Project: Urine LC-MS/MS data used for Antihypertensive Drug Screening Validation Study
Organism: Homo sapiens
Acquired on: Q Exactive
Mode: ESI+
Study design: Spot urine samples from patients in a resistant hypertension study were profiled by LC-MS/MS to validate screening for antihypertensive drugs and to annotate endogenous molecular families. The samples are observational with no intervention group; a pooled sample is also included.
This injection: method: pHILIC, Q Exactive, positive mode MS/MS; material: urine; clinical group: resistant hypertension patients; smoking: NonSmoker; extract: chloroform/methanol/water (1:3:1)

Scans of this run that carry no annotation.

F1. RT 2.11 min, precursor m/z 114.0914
55.0546, 1
69.0334, 4
69.0699, 4
72.0438, 1
79.0544, 2
86.0595, 20
89.1113, 1
96.0638, 1
96.0808, 1
97.0574, 1
104.0811, 1
112.0757, 1
114.0910, 100

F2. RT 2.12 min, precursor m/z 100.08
55.0546, 100
58.0294, 19
83.0858, 90

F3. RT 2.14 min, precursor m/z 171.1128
55.0542, 6
57.0573, 9
72.0446, 20
83.0858, 2
84.0809, 9
89.0706, 9
98.0960, 2
108.0804, 9
112.0757, 3
114.0910, 2
125.1077, 100
154.0866, 3
171.1134, 82

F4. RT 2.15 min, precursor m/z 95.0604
53.9978, 100
54.0343, 91
67.0288, 2
68.0496, 3
95.0601, 32

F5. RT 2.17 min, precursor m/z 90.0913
63.0027, 2
70.0649, 10
72.0811, 100
90.0913, 56

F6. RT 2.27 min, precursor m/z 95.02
53.9977, 100
54.0342, 97
67.0293, 4
68.0496, 3

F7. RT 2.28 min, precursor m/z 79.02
52.0185, 39
61.0107, 18
62.0188, 4
62.9904, 3
63.9981, 84
79.0211, 100

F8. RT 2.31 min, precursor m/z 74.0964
55.4849, 4
57.0451, 92
60.3437, 4
61.1402, 4
74.0964, 100

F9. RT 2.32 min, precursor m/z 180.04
56.9652, 100
59.0756, 3
97.9919, 6
101.8662, 3
104.9222, 3
105.0334, 15
105.1294, 4
116.0022, 15

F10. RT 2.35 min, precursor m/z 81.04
53.9977, 31
54.0343, 100
65.9937, 3

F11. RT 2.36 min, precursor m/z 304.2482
53.0028, 6
55.0548, 11
69.0700, 80
83.0857, 3
91.0542, 2
111.1164, 100
199.1686, 14

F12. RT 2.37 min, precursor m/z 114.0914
56.9055, 1
68.0496, 1
69.0334, 6
69.0699, 1
72.0804, 1
79.0544, 5
86.0604, 18
96.0808, 2
112.0756, 1
114.0910, 100

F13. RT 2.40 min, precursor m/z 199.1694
53.0026, 10
55.0547, 18
69.0699, 100
74.0963, 4
83.0857, 2
111.1173, 64
158.1550, 13

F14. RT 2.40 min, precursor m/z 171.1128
55.0542, 7
57.0573, 9
72.0446, 16
83.0857, 2
84.0809, 9
89.0706, 8
108.0803, 6
125.1076, 100
154.0865, 2
171.1133, 81

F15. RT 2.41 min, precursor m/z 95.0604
53.9978, 100
54.0343, 80
95.0601, 25

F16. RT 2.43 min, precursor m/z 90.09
70.0648, 10
72.0811, 100
90.0913, 42

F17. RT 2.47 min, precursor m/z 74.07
53.5002, 3
56.3029, 3
57.0452, 100
57.0700, 5
58.0654, 3
58.2721, 3
71.9129, 3
74.0709, 40

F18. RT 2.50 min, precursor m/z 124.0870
72.0641, 2
80.0497, 3
83.0605, 21
96.0442, 6
124.0864, 100

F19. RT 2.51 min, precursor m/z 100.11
55.0547, 100
82.0652, 12
83.0857, 76
88.0360, 12
100.1124, 15

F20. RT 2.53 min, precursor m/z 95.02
53.9977, 100
54.0343, 83
67.0293, 2

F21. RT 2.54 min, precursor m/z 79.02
50.8263, 2
52.0186, 29
54.2484, 2
59.5796, 2
61.0110, 21
62.0188, 5
63.9977, 98
79.0212, 100

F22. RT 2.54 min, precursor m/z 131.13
60.0557, 15
62.9293, 100
72.0810, 100
89.9397, 24
107.9504, 72
112.9131, 6
121.9666, 27
131.1286, 8

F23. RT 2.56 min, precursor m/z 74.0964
57.0452, 62
57.0700, 4
65.7245, 3
74.0964, 100

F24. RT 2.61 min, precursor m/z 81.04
53.9977, 42
54.0343, 100
58.0759, 2
65.9937, 3

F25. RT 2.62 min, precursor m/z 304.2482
53.0024, 4
55.0544, 10
69.0700, 67
83.0858, 4
91.0543, 3
111.1164, 100
199.1686, 11

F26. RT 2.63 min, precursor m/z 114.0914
68.0496, 1
69.0334, 4
69.0699, 2
79.0537, 4
86.0596, 20
96.0808, 2
104.0821, 1
114.0910, 100

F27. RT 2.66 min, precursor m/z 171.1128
55.0546, 6
57.0573, 7
72.0446, 24
83.0850, 4
84.0809, 7
89.0706, 9
108.0804, 8
111.0919, 2
112.0757, 4
125.1077, 100
171.1134, 84

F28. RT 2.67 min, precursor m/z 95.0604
53.9977, 100
54.0342, 80
67.0288, 2
68.0496, 3
95.0600, 29

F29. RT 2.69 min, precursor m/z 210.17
57.0340, 3
59.0494, 100
117.0917, 30
128.9538, 24
150.0671, 15
152.0072, 17
158.8267, 3
168.0755, 20
169.0351, 5
193.1425, 5

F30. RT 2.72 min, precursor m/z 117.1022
59.0493, 10
72.0445, 64
74.0964, 100
100.0754, 60
117.1026, 31

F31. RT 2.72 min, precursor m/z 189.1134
61.0374, 4
62.9819, 16
64.9273, 6
66.0339, 49
87.0187, 4
101.9863, 4
107.0602, 100
148.0865, 40
149.0729, 4
189.1147, 79

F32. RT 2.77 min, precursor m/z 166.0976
65.0386, 2
73.0649, 5
81.0336, 4
83.0606, 12
94.0649, 2
106.0463, 2
110.0607, 3
124.0867, 100
125.0718, 4
138.0539, 3
149.0712, 3
166.0974, 18

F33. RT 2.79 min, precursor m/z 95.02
53.9978, 100
54.0343, 77

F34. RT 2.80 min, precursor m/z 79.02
52.0185, 44
53.9976, 2
55.2976, 2
61.0107, 18
62.0188, 6
62.9899, 2
63.9981, 91
67.2579, 3
70.5221, 3
79.0211, 100

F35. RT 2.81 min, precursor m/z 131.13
54.0443, 4
60.0557, 9
62.9294, 100
72.0809, 58
89.9397, 20
107.9504, 80
119.0620, 5
121.9666, 25

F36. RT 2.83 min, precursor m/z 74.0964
51.9694, 3
57.0452, 68
62.0499, 3
74.0965, 100

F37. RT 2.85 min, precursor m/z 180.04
56.9652, 100
97.9910, 5
98.9848, 4
105.0334, 4
111.1163, 6
116.0022, 18
121.9664, 29
123.9648, 18
128.9541, 5
144.9814, 20
146.9803, 11

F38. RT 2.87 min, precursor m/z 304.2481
53.0026, 6
55.0548, 12
69.0700, 72
91.0542, 3
111.1164, 100
199.1683, 14

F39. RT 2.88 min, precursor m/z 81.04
53.9977, 38
54.0342, 100

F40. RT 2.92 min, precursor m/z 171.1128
55.0546, 3
57.0573, 9
72.0445, 20
83.0850, 3
84.0809, 9
87.0186, 2
89.0707, 12
108.0804, 9
112.0757, 6
125.1077, 100
126.0915, 2
154.0866, 2
171.1134, 76

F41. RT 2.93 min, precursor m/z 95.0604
53.9977, 100
54.0342, 89
67.0288, 3
68.0496, 3
95.0601, 25

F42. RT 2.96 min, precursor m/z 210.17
57.0336, 3
59.0493, 100
75.0942, 3
90.0352, 3
117.0903, 22
128.9540, 28
150.0669, 14
152.0070, 17
168.0760, 19
169.0328, 15
182.9739, 3
193.1424, 4

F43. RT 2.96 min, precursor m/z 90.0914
70.0654, 12
72.0809, 100
83.4981, 2
90.0911, 49

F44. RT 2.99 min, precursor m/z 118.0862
51.0646, 2
58.0655, 43
59.0730, 22
100.0763, 3
118.0858, 100

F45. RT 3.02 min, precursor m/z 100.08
55.0546, 87
58.0289, 29
83.0857, 100

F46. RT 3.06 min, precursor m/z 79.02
52.0186, 41
54.8152, 2
61.0108, 24
62.0188, 6
63.9981, 90
79.0212, 100

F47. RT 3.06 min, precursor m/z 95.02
53.9977, 100
54.0343, 84
67.0293, 2

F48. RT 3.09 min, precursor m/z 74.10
57.0452, 53
57.0700, 3
57.0908, 2
58.2978, 3
64.7071, 3
72.5569, 3
74.0965, 100

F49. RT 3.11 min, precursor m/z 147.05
64.9272, 100
82.9375, 3
105.9538, 6
123.9646, 87

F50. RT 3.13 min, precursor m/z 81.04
53.9977, 32
54.0342, 100
65.9938, 2

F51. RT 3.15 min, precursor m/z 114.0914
50.0748, 1
53.0022, 1
68.0496, 1
69.0334, 4
69.0699, 2
69.0884, 1
79.0544, 1
86.0597, 22
96.0808, 1
109.9382, 1
114.0911, 100

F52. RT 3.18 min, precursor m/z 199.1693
53.0026, 10
55.0547, 16
69.0699, 100
74.0963, 2
83.0857, 3
111.1174, 69
158.1547, 9

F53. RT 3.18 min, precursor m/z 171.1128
55.0546, 6
57.0573, 10
72.0446, 20
83.0850, 2
84.0809, 7
89.0707, 13
108.0803, 4
125.1076, 100
126.0915, 3
154.0865, 2
171.1133, 79

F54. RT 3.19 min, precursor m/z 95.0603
53.9977, 100
54.0342, 89
68.0496, 4
95.0607, 19

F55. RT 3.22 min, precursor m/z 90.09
52.0580, 2
56.0501, 2
70.0649, 10
72.0811, 100
90.0913, 48

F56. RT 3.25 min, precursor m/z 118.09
51.0234, 5
58.0655, 100
59.0731, 65

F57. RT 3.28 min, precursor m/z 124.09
63.9559, 2
80.0490, 3
83.0606, 13
96.0442, 3
124.0865, 100

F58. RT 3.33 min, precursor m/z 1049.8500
73.0282, 5
89.0053, 34
90.0094, 2
91.0015, 10
105.0008, 3
115.0212, 14
117.0173, 2
143.0161, 100
144.0191, 21
145.0123, 32
145.0211, 4
161.0260, 11
329.2140, 13
330.2176, 16
331.2156, 8
332.2136, 2

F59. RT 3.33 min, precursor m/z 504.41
55.0183, 58
89.0054, 46
95.9247, 3
105.0008, 5
115.0214, 15
143.0163, 100
166.1197, 3
258.0506, 4
291.2274, 3
402.1597, 3
472.1016, 4

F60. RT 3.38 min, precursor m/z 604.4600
55.0183, 83
59.9631, 4
88.0791, 5
89.0053, 21
115.0213, 21
126.1251, 4
143.0164, 100
144.0208, 5
412.9349, 6
475.5446, 6
525.8903, 5
